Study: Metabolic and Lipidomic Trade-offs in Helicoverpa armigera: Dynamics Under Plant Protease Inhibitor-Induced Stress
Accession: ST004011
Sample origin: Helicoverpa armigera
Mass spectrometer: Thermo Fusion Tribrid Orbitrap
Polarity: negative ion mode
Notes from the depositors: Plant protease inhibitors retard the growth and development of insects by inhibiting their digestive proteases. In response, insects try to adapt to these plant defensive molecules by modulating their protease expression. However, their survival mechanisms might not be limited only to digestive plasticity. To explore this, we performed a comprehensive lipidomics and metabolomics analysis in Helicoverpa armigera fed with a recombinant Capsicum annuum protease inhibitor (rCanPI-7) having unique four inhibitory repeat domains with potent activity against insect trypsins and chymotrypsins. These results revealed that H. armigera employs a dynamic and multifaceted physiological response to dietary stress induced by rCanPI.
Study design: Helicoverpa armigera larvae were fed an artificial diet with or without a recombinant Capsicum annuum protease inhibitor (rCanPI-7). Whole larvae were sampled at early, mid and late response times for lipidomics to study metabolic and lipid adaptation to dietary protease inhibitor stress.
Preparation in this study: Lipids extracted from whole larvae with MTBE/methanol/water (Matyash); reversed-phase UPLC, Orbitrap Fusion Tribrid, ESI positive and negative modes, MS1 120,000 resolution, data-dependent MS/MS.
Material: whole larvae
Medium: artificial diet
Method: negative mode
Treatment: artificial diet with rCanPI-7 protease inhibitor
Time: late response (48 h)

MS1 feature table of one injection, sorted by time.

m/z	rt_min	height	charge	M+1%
821.407	9.72	1.4e4	-	-
744.526	9.72	1.4e4	-	-
914.439	9.72	1.3e4	-	-
405.203	9.72	1.0e4	-	-
982.426	9.72	9.7e3	-	-
866.517	9.75	8.0e4	1	45
589.448	9.75	7.2e4	1	36
934.504	9.75	4.8e4	1	49
743.534	9.75	4.1e4	1	25
625.425	9.75	3.5e4	-	-
635.453	9.75	3.3e4	1	37
916.533	9.75	3.1e4	1	61
563.469	9.75	2.7e4	1	37
341.109	9.75	2.3e4	-	-
1002.492	9.75	2.3e4	-	-
614.501	9.75	1.7e4	-	-
760.513	9.75	1.7e4	1	40
807.505	9.75	1.6e4	1	70
1076.430	9.78	5.6e4	1	49
845.519	9.78	3.5e4	1	50
1144.418	9.78	3.1e4	-	-
567.373	9.78	2.7e4	-	-
727.516	9.78	2.7e4	-	-
998.414	9.78	2.3e4	1	70
597.511	9.78	9.4e3	-	-
794.452	9.81	7.5e4	1	46
699.470	9.81	7.5e4	1	32
862.439	9.81	5.8e4	1	44
930.427	9.81	4.1e4	1	65
736.532	9.81	3.7e4	-	-
767.457	9.81	3.5e4	1	45
820.455	9.81	1.3e4	-	-
866.451	9.81	1.3e4	-	-
699.543	9.84	3.7e4	1	42
526.448	9.84	2.7e4	1	39
525.453	9.84	2.0e4	-	-
641.440	9.84	1.7e4	-	-
732.522	9.87	1.7e4	-	-
831.595	9.87	1.0e4	-	-
901.507	9.89	6.7e4	-	-
841.535	9.89	1.9e4	-	-
206.136	9.89	1.8e4	-	-
908.507	9.89	1.3e4	-	-
954.503	9.89	1.2e4	1	70
1022.490	9.89	1.0e4	-	-
637.517	9.92	5.5e4	1	38
725.558	9.92	3.4e4	1	59
764.523	9.92	1.9e4	-	-
569.462	9.92	1.8e4	-	-
643.483	9.95	6.0e4	1	39
716.533	9.95	2.0e4	1	49
952.491	9.95	1.3e4	-	-
963.529	9.95	1.1e4	-	-
710.510	9.95	9.8e3	-	-
909.523	9.95	9.4e3	-	-
757.503	9.98	1.0e4	-	-
1090.477	9.98	9.7e3	-	-
882.504	10.01	5.8e4	1	52
759.537	10.01	1.8e4	-	-
824.618	10.01	1.1e4	-	-
855.510	10.04	8.1e4	1	51
1096.495	10.04	7.3e4	1	58
568.458	10.04	4.6e4	-	-
660.462	10.04	4.5e4	1	44
719.489	10.04	3.7e4	-	-
820.573	10.04	3.3e4	1	45
1018.479	10.04	2.7e4	1	52
1189.757	10.04	2.5e4	1	97
777.470	10.04	2.2e4	-	-
777.494	10.04	2.2e4	1	34
431.353	10.04	1.8e4	-	-
830.592	10.04	1.3e4	-	-
661.494	10.04	1.2e4	-	-
783.563	10.04	1.1e4	-	-
477.359	10.04	1.0e4	-	-
683.467	10.04	9.7e3	-	-
724.493	10.07	7.9e4	1	45
695.467	10.07	7.1e4	1	42
1164.483	10.07	4.0e4	1	45
741.481	10.07	3.6e4	1	43
950.491	10.07	3.4e4	1	60
902.510	10.07	3.1e4	-	-
653.501	10.07	2.7e4	1	37
669.452	10.07	2.1e4	1	50
969.494	10.07	2.1e4	1	44
991.485	10.07	1.8e4	1	54
809.468	10.07	1.5e4	-	-
845.481	10.07	1.2e4	-	-
1086.468	10.07	1.2e4	1	52
597.500	10.07	1.1e4	-	-
1154.454	10.07	1.0e4	-	-
619.457	10.10	7.9e4	1	37
679.516	10.10	6.3e4	1	52
846.587	10.10	3.8e4	1	62
749.545	10.10	3.4e4	1	39
951.523	10.10	3.3e4	1	46
675.532	10.10	2.9e4	1	45
687.445	10.10	2.2e4	1	37
766.465	10.10	1.6e4	-	-
587.445	10.10	1.4e4	-	-
731.521	10.10	1.3e4	-	-
652.457	10.10	1.3e4	-	-
1019.509	10.10	1.2e4	-	-
1059.472	10.10	1.2e4	-	-
755.432	10.10	1.1e4	-	-
881.478	10.13	7.8e4	1	43
754.465	10.13	4.7e4	1	49
633.499	10.13	4.1e4	1	37
949.466	10.13	3.9e4	1	51
822.453	10.13	2.0e4	-	-
803.462	10.13	1.7e4	-	-
792.480	10.13	1.4e4	-	-
890.440	10.13	1.1e4	-	-
670.490	10.13	9.4e3	-	-
613.461	10.16	7.8e4	-	-
897.521	10.16	6.3e4	1	55
1191.772	10.16	3.9e4	1	84
742.504	10.16	3.8e4	1	42
889.530	10.16	3.0e4	1	43
965.508	10.16	2.8e4	1	55
811.514	10.16	2.6e4	1	26
1017.453	10.16	2.3e4	1	35
757.537	10.16	2.1e4	-	-
751.516	10.16	2.1e4	1	48
635.443	10.16	2.0e4	-	-
597.384	10.16	1.6e4	1	54
819.505	10.16	1.4e4	-	-
917.422	10.16	1.3e4	-	-
669.487	10.16	1.3e4	-	-
1101.483	10.16	1.2e4	-	-
915.600	10.16	1.2e4	-	-
1131.485	10.16	1.1e4	-	-
709.575	10.16	1.1e4	-	-
677.500	10.16	1.1e4	-	-
927.522	10.19	1.0e5	1	56
713.460	10.19	9.4e4	1	43
758.499	10.19	7.7e4	1	50
781.447	10.19	4.3e4	1	45
995.510	10.19	3.8e4	1	49
1063.497	10.19	2.4e4	1	51
594.473	10.19	2.3e4	-	-
907.494	10.19	2.0e4	-	-
1033.496	10.19	1.9e4	1	51
703.431	10.19	1.5e4	-	-
900.561	10.19	1.4e4	1	57
894.516	10.19	1.3e4	-	-
948.521	10.19	1.2e4	1	75
750.510	10.19	1.2e4	-	-
850.438	10.19	1.2e4	-	-
791.478	10.19	1.1e4	-	-
694.491	10.19	1.1e4	-	-
577.519	10.19	1.0e4	-	-
369.338	10.22	1.0e5	1	24
387.115	10.22	6.2e4	1	15
756.520	10.22	4.9e4	-	-
826.530	10.22	4.6e4	1	49
839.506	10.22	3.9e4	1	47
854.518	10.22	2.9e4	-	-
880.533	10.22	2.9e4	1	54
699.509	10.22	1.4e4	1	52
598.505	10.22	1.2e4	-	-
316.948	10.25	9.8e4	-	-
384.936	10.25	8.0e4	-	-
452.923	10.25	7.0e4	1	12
248.961	10.25	5.1e4	-	-
520.911	10.25	4.5e4	-	-
768.520	10.25	3.8e4	1	42
852.502	10.25	3.1e4	1	52
588.898	10.25	3.0e4	-	-
1046.479	10.25	2.1e4	-	-
455.102	10.25	2.0e4	-	-
442.894	10.25	1.9e4	-	-
667.472	10.25	1.7e4	-	-
656.886	10.25	1.4e4	-	-
510.882	10.25	1.1e4	-	-
383.353	10.25	1.0e4	-	-
578.868	10.25	1.0e4	-	-
721.552	10.28	9.2e4	1	47
910.505	10.28	8.0e4	1	50
720.498	10.28	7.3e4	1	51
782.535	10.28	6.0e4	1	45
978.492	10.28	4.6e4	-	-
916.455	10.28	3.6e4	1	42
764.500	10.28	2.3e4	-	-
849.435	10.28	2.2e4	-	-
374.907	10.28	2.1e4	-	-
306.919	10.28	1.9e4	-	-
525.453	10.28	1.9e4	1	33
984.443	10.28	1.8e4	-	-
877.217	10.28	1.5e4	-	-
238.932	10.28	1.3e4	-	-
614.501	10.28	1.3e4	-	-
840.540	10.28	1.2e4	-	-
597.475	10.28	1.1e4	-	-
636.446	10.28	1.1e4	-	-
655.516	10.28	9.8e3	-	-
936.521	10.31	9.0e4	-	-
570.475	10.31	7.1e4	1	39
725.487	10.31	6.6e4	1	37
582.475	10.31	5.2e4	1	45
